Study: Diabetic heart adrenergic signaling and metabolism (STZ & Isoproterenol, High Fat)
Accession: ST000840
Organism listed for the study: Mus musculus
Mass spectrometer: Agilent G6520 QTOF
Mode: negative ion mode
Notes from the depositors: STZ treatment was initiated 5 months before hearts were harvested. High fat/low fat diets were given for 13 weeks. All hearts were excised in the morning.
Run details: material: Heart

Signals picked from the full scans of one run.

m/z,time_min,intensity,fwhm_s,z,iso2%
242.177,2.03,6.4e4,16,-,-
59.016,2.03,1.1e4,18,-,-
350.307,2.03,3.5e3,15,1,-
123.013,2.03,3.5e3,17,-,-
308.297,2.03,3.3e3,15,1,-
214.146,2.03,3.1e3,16,-,-
727.995,2.03,2.6e3,17,-,-
368.320,2.03,2.1e3,14,1,-
407.168,2.03,1.8e3,13,-,-
493.237,2.03,1.6e3,15,-,-
283.265,2.05,4.1e4,17,-,-
226.181,2.05,2.4e3,15,-,-
352.323,2.05,2.2e3,16,1,-
331.269,2.06,3.6e3,16,1,-
997.013,2.06,3.2e3,18,1,-
223.134,2.06,3.0e3,15,-,-
443.145,2.06,2.3e3,4,-,-
601.257,2.08,2.0e3,22,1,-
336.328,2.10,5.9e4,15,1,4
417.323,2.10,2.1e4,17,-,-
284.269,2.10,8.4e3,16,1,-
599.237,2.10,8.4e3,12,1,-
426.359,2.10,3.8e3,17,-,-
329.289,2.10,3.6e3,13,1,-
391.289,2.10,3.4e3,14,-,-
270.209,2.10,2.9e3,16,-,-
419.176,2.10,2.3e3,4,-,-
345.284,2.10,2.0e3,15,-,-
405.158,2.11,1.7e4,12,1,-
223.029,2.11,1.1e4,16,1,12
297.048,2.11,8.1e3,16,1,28
239.060,2.11,8.1e3,17,1,-
793.310,2.11,6.7e3,6,1,37
165.041,2.11,6.1e3,16,-,-
313.080,2.11,4.5e3,13,1,-
641.573,2.11,4.3e3,11,1,25
285.101,2.11,3.9e3,11,-,-
366.335,2.11,3.8e3,17,-,-
371.067,2.11,3.8e3,19,1,-
401.328,2.11,3.6e3,5,-,-
479.182,2.11,3.3e3,11,-,-
359.119,2.11,3.2e3,13,-,-
149.010,2.11,2.5e3,11,-,-
405.302,2.11,2.4e3,20,-,-
403.316,2.11,1.9e3,17,-,-
701.586,2.11,1.8e3,8,-,-
702.593,2.11,1.6e3,6,-,-
258.922,2.13,6.1e3,4,-,-
268.801,2.13,3.2e3,5,-,-
92.929,2.13,2.8e3,5,-,-
257.925,2.13,1.8e3,3,-,-
270.798,2.13,1.7e3,7,-,-
108.997,2.14,7.2e3,22,-,-
247.042,2.14,3.9e3,13,1,42
186.974,2.14,2.6e3,5,-,-
420.287,2.14,1.8e3,27,-,-
1165.254,2.14,1.8e3,5,1,-
1091.241,2.16,7.5e3,8,1,58
1017.222,2.16,6.6e3,6,1,53
1089.242,2.16,5.6e3,7,1,-
1015.225,2.16,5.6e3,7,1,-
365.249,2.16,5.5e3,11,1,-
587.319,2.16,2.7e3,10,1,72
136.935,2.16,2.3e3,8,-,-
509.358,2.16,1.8e3,9,1,-
393.278,2.18,2.2e4,12,1,38
402.315,2.19,5.6e3,15,-,-
737.342,2.19,1.8e3,18,1,62
677.550,2.21,1.8e4,16,1,64
681.532,2.21,3.4e3,16,-,-
807.991,2.23,2.4e3,20,-,-
654.462,2.23,2.0e3,17,-,-
655.458,2.24,1.9e3,15,-,-
991.953,2.29,2.6e3,16,1,47
653.460,2.31,3.4e3,16,-,-
132.921,2.31,2.1e3,13,-,-
938.990,2.31,1.7e3,17,-,-
119.036,2.33,2.3e4,18,1,-
115.921,2.33,2.0e3,15,-,-
955.974,2.34,4.9e5,16,1,33
982.991,2.34,5.0e4,16,1,4
841.968,2.34,5.4e3,16,-,-
691.976,2.34,3.2e3,17,-,-
383.069,2.34,1.7e3,7,-,-
441.133,2.36,6.4e4,10,1,41
136.892,2.36,7.9e3,33,-,-
321.076,2.36,6.8e3,8,1,45
635.212,2.36,6.7e3,15,1,-
709.943,2.36,6.2e3,16,1,39
436.283,2.36,2.8e3,13,-,-
395.096,2.36,2.6e3,11,-,-
135.895,2.36,2.4e3,34,-,-
397.095,2.36,1.8e3,13,-,-
387.144,2.36,1.7e3,9,-,-
134.895,2.38,2.2e4,24,-,-
116.929,2.38,2.1e4,15,-,-
247.046,2.38,3.9e3,6,-,-
117.928,2.38,3.4e3,11,-,-
501.099,2.38,3.1e3,5,1,-
515.164,2.38,3.0e3,18,-,-
575.246,2.38,2.8e3,8,-,-
431.173,2.38,2.2e3,7,-,-
563.121,2.38,1.7e3,4,-,-
559.251,2.38,1.6e3,9,-,-
367.245,2.39,2.8e4,4,1,42
519.112,2.39,1.1e4,4,1,52
325.034,2.39,8.2e3,5,-,-
368.246,2.39,7.1e3,10,-,-
519.214,2.39,3.8e3,4,-,-
327.033,2.39,3.7e3,6,-,-
593.254,2.39,2.8e3,4,-,-
649.286,2.39,2.7e3,4,-,-
505.211,2.39,2.6e3,4,-,-
577.254,2.39,2.5e3,8,-,-
579.250,2.39,2.3e3,4,-,-
563.248,2.39,2.1e3,4,-,-
651.283,2.39,2.1e3,5,-,-
459.184,2.39,2.1e3,4,-,-
589.248,2.39,1.9e3,6,-,-
647.282,2.39,1.8e3,4,-,-
725.328,2.39,1.7e3,5,-,-
693.314,2.39,1.6e3,4,-,-
723.322,2.39,1.6e3,4,-,-
211.080,2.41,1.3e4,7,1,8
331.268,2.41,1.1e4,5,1,7
93.035,2.41,9.2e3,6,-,-
258.921,2.41,6.6e3,4,-,-
465.133,2.41,4.4e3,6,-,-
268.801,2.41,2.6e3,5,-,-
330.920,2.41,2.4e3,5,-,-
466.130,2.41,1.9e3,9,-,-
391.289,2.43,2.1e4,5,1,-
405.157,2.43,1.4e4,6,1,-
59.015,2.43,1.0e4,6,-,-
271.101,2.43,9.0e3,5,-,-
289.059,2.43,6.1e3,6,1,17
285.100,2.43,3.5e3,178,1,-
996.010,2.44,2.7e3,22,-,-
195.811,2.46,1.7e3,19,-,-
146.028,2.48,1.7e3,29,-,-
197.809,2.53,2.4e3,81,-,-
255.087,2.68,1.8e3,8,-,-
255.090,2.77,1.7e3,19,1,-
411.109,2.79,3.2e3,19,1,-
159.846,2.79,1.8e3,414,-,-
208.072,2.99,1.6e3,60,-,-
389.309,3.06,1.6e3,236,-,-
421.228,3.19,5.8e4,8,1,8
289.061,3.24,1.9e3,27,-,-
351.222,3.29,3.3e3,10,-,-
337.206,3.31,4.5e3,8,1,-
307.196,3.31,4.5e3,10,1,-
381.233,3.32,4.3e3,9,1,-
293.180,3.34,1.6e4,9,1,9
323.192,3.34,3.3e3,9,1,20
321.211,3.34,3.2e3,8,1,-
425.258,3.34,3.1e3,8,-,-
395.248,3.34,3.0e3,9,1,-
439.273,3.34,1.9e3,10,-,-
367.225,3.36,3.6e3,4,-,-
353.202,3.37,5.6e3,9,1,8
469.284,3.37,2.3e3,10,-,-
411.242,3.37,2.2e3,9,-,-
309.176,3.39,5.6e3,9,1,10
279.165,3.39,3.5e3,9,1,-
397.228,3.41,4.3e3,9,1,-
134.048,3.41,2.7e3,20,-,-
573.332,3.41,1.6e3,11,1,-
441.253,3.42,3.2e3,13,1,-
485.280,3.42,2.7e3,10,-,-
529.305,3.44,2.1e3,10,1,-
265.149,3.45,3.6e4,9,1,6
349.207,3.50,7.3e3,9,1,12
377.236,3.52,2.1e3,9,-,-
339.200,3.59,2.6e3,11,1,-
450.290,3.59,1.6e3,11,1,-
325.185,3.64,9.1e3,11,1,8
311.170,3.69,1.1e4,10,1,8
297.154,3.77,4.3e3,9,1,-
289.060,3.87,2.0e3,34,-,-
247.043,4.07,8.6e3,85,-,-
251.097,4.13,8.1e3,9,1,-
248.974,4.15,2.1e3,33,-,-
429.138,4.18,2.0e3,60,-,-
209.068,4.20,3.7e3,66,-,-
245.044,4.25,1.6e4,65,-,-
313.042,4.43,3.3e3,63,-,-
246.049,4.43,1.8e3,67,-,-
249.039,4.70,1.9e3,160,-,-
297.245,4.73,2.9e3,17,1,-
289.061,4.75,2.4e3,78,-,-
255.234,4.81,8.3e4,12,1,2
269.249,4.81,4.0e3,16,1,-
241.218,4.85,3.4e3,12,1,-
283.266,4.95,1.0e5,16,1,2
227.202,4.95,6.5e3,12,1,-
208.072,4.95,1.9e3,112,-,-
248.974,5.01,1.6e3,184,-,-
208.936,5.30,2.7e3,166,-,-
199.170,5.30,2.3e3,15,-,-
146.029,5.43,2.0e3,177,-,-
325.033,5.68,2.0e3,14,-,-
313.181,5.86,2.0e3,14,-,-
176.046,6.01,3.0e3,247,-,-
171.139,6.01,2.2e3,17,-,-
116.963,6.06,1.8e3,268,-,-
157.124,6.44,1.2e4,15,1,-
289.061,6.49,2.1e3,134,-,-
249.037,6.62,1.7e3,6,-,-
289.063,6.89,1.9e3,14,-,-
249.038,7.02,1.8e3,18,-,-
331.269,7.07,2.8e3,291,-,-
143.109,7.12,5.5e3,15,1,-
249.037,7.12,1.6e3,7,-,-
176.046,7.43,3.2e3,190,-,-
194.907,7.45,5.8e3,408,-,-
285.100,7.45,2.6e3,68,-,-
136.935,7.50,1.7e3,45,-,-
325.031,7.52,2.3e3,146,-,-
233.002,7.65,1.8e3,49,-,-
289.061,7.80,2.1e3,91,-,-
247.043,7.85,3.7e3,12,-,-
129.093,7.88,2.2e3,11,-,-
175.044,7.90,2.1e4,493,-,-
207.070,7.93,1.1e4,467,1,-
270.208,7.95,2.6e3,11,1,-
289.065,8.01,1.6e3,7,-,-
571.498,8.06,1.6e3,84,-,-
325.034,8.11,2.1e3,14,-,-
285.100,8.26,2.3e3,19,-,-
161.843,8.30,1.8e3,414,-,-
233.002,8.33,2.0e3,149,-,-
233.044,8.36,1.7e3,28,-,-
115.078,8.41,3.8e3,9,-,-
278.153,8.68,2.9e3,10,1,42
242.177,8.69,4.3e4,10,1,2
827.988,8.78,1.6e3,276,-,-
285.101,8.81,2.0e3,34,-,-
233.044,8.91,1.8e3,69,-,-
285.101,9.09,2.0e3,80,-,-
289.064,9.09,1.6e3,20,-,-
228.161,9.13,5.0e3,9,1,-
637.209,9.14,1.7e3,187,-,-
325.031,9.22,2.9e3,70,-,-
121.031,9.32,2.8e3,9,-,-
214.146,9.59,2.3e3,10,1,-
188.940,9.67,2.2e3,83,-,-
211.080,9.69,1.7e3,118,-,-
122.969,9.97,3.1e3,111,-,-
176.984,10.00,1.8e3,118,-,-
116.965,10.07,2.9e3,200,-,-
327.028,10.17,1.8e3,12,-,-
347.091,10.22,1.7e3,50,-,-
141.018,10.25,5.4e3,187,-,-
195.812,10.37,2.5e3,194,-,-
197.809,10.40,3.4e3,135,-,-
442.137,10.44,2.8e3,218,-,-
258.921,10.44,1.8e3,15,-,-
92.929,10.44,1.7e3,118,-,-
160.843,10.45,2.1e3,97,-,-
162.840,10.45,1.9e3,31,-,-
247.043,10.47,8.5e3,236,-,-
249.039,10.50,3.4e3,232,-,-
274.054,10.53,4.1e3,290,-,-
199.806,10.53,1.8e3,131,-,-
233.002,10.58,1.6e3,15,-,-
437.088,11.02,1.7e3,9,-,-
437.091,11.03,1.7e3,8,-,-
116.965,11.23,1.8e3,78,-,-
327.027,11.26,2.3e3,133,-,-
519.112,11.26,1.6e3,244,-,-
487.283,11.33,2.3e3,70,-,-
132.869,11.38,1.6e3,66,-,-
347.092,11.45,2.0e3,87,-,-
331.104,11.51,1.6e3,108,-,-
388.134,11.68,1.8e3,207,-,-
461.278,11.68,1.7e3,9,-,-
345.091,11.76,4.3e3,130,-,-
276.051,11.88,1.7e3,83,-,-
470.257,11.89,1.9e3,154,-,-
160.844,11.98,1.8e3,144,-,-
132.870,12.08,1.7e3,62,-,-
210.934,12.09,2.8e3,18,-,-
339.036,12.11,2.1e3,227,-,-
489.280,12.14,1.9e3,47,-,-
325.028,12.16,4.9e3,391,-,-
234.923,12.28,2.4e3,44,-,-
345.091,12.47,4.5e3,350,1,-
170.834,12.81,1.7e3,159,-,-
327.024,12.86,2.2e3,106,-,-
159.847,13.12,1.9e3,96,-,-
174.955,13.25,1.7e3,9,-,-
347.096,13.27,1.7e3,30,-,-
635.356,13.35,1.7e3,99,-,-
515.284,13.37,1.9e3,104,-,-
250.984,13.39,1.7e3,218,-,-
347.092,13.44,1.9e3,53,-,-
207.071,13.45,4.1e3,322,-,-
141.018,13.47,1.6e3,20,-,-
488.282,13.50,1.7e3,86,-,-
161.844,13.54,1.6e3,125,-,-
116.964,13.54,1.6e3,98,-,-
463.276,13.64,2.0e3,10,-,-
197.810,13.73,1.8e3,46,-,-
470.258,13.78,1.8e3,102,-,-
501.267,14.22,2.0e3,122,-,-
174.958,14.28,2.6e3,197,-,-
635.358,14.32,1.6e3,332,-,-
720.061,14.33,4.2e3,10,1,42
540.056,14.35,8.3e4,10,1,5
662.103,14.35,8.0e3,10,1,-
562.037,14.35,7.4e3,10,1,5
463.282,14.40,1.7e3,12,-,-
249.041,14.48,1.8e3,14,-,-
435.283,14.48,1.7e3,57,1,-
435.288,14.51,1.8e3,8,-,-
327.023,14.56,2.0e3,124,1,-
310.904,14.60,1.7e3,79,-,-
249.039,14.60,1.7e3,58,-,-
515.287,14.60,1.6e3,102,-,-
176.047,14.65,1.6e3,57,-,-
434.295,14.83,2.2e3,7,-,-
473.282,14.85,1.9e3,71,-,-
275.222,14.85,1.9e3,75,-,-
501.269,14.91,1.7e3,47,-,-
347.094,15.00,1.6e3,67,-,-
503.278,15.11,2.5e3,375,-,-
449.295,15.23,2.7e3,8,-,-
470.258,15.23,1.6e3,43,-,-
310.905,15.31,2.1e3,36,-,-
488.285,15.31,1.9e3,72,-,-
408.283,15.39,2.0e3,106,-,-
194.910,15.43,3.9e3,119,-,-
327.026,15.48,1.9e3,8,-,-
501.269,15.58,1.6e3,17,-,-
347.094,15.64,1.6e3,54,-,-
198.957,15.67,1.7e3,95,-,-
447.276,15.76,2.9e3,258,-,-
581.369,15.76,2.2e3,311,-,-
339.036,15.96,1.8e3,252,-,-
435.285,15.99,2.0e3,86,-,-
287.914,16.07,2.4e3,112,-,-
477.273,16.19,1.6e3,18,-,-
463.276,16.21,2.5e3,154,-,-
473.280,16.21,1.8e3,98,-,-
274.054,16.29,2.5e3,184,-,-
470.258,16.31,1.6e3,162,-,-
513.298,16.34,1.7e3,49,1,-
249.040,16.44,1.8e3,62,-,-
488.286,16.52,2.6e3,163,-,-
247.044,16.59,3.3e3,110,-,-
325.025,16.60,4.3e3,132,-,-
390.256,16.62,2.1e3,279,-,-
247.045,16.67,3.1e3,10,-,-
433.298,16.77,8.9e3,297,-,-
515.287,16.80,1.7e3,171,-,-
501.269,16.84,1.8e3,85,1,-
327.023,16.90,2.1e3,59,-,-
198.956,16.94,2.0e3,68,-,-
807.992,16.97,1.7e3,662,-,-
449.292,17.02,3.1e3,329,-,-
174.957,17.08,1.8e3,24,-,-
174.960,17.12,1.9e3,14,-,-
194.909,17.15,3.1e3,8,-,-
444.243,17.15,1.8e3,189,-,-
473.280,17.17,1.9e3,27,-,-
364.240,17.22,1.7e3,142,-,-
487.285,17.23,6.4e3,347,-,-
407.282,17.25,9.9e3,245,-,-
435.286,17.25,2.1e3,159,-,-
462.273,17.30,2.1e3,153,-,-
423.277,17.30,1.7e3,183,-,-
434.299,17.33,2.9e3,288,-,-
447.276,17.42,2.7e3,103,-,-
155.949,17.42,1.7e3,106,-,-
461.273,17.48,6.4e3,255,-,-
501.269,17.52,1.6e3,97,-,-
489.281,17.53,3.8e3,358,-,-
194.911,17.55,3.3e3,29,-,-
268.903,17.57,2.1e3,130,-,-
408.284,17.60,3.1e3,182,-,-
462.273,17.85,1.7e3,18,-,-
463.274,17.86,3.0e3,149,-,-
327.022,17.86,1.9e3,77,-,-
194.911,17.90,3.5e3,55,-,-
268.902,17.96,2.0e3,6,-,-
450.314,18.01,1.7e3,86,-,-
287.914,18.03,3.1e3,105,-,-
462.276,18.03,1.9e3,7,-,-
312.906,18.08,1.6e3,25,-,-
136.938,18.11,4.1e3,259,-,-
462.273,18.11,2.3e3,39,-,-
196.906,18.15,2.5e3,221,-,-
275.222,18.18,3.4e3,177,-,-
174.958,18.21,2.1e3,83,-,-
476.335,18.25,1.7e3,107,1,-
174.957,18.34,1.8e3,17,-,-
364.891,18.39,4.0e3,115,1,46
205.073,18.41,2.1e3,13,-,-
234.924,18.43,5.6e3,321,-,-
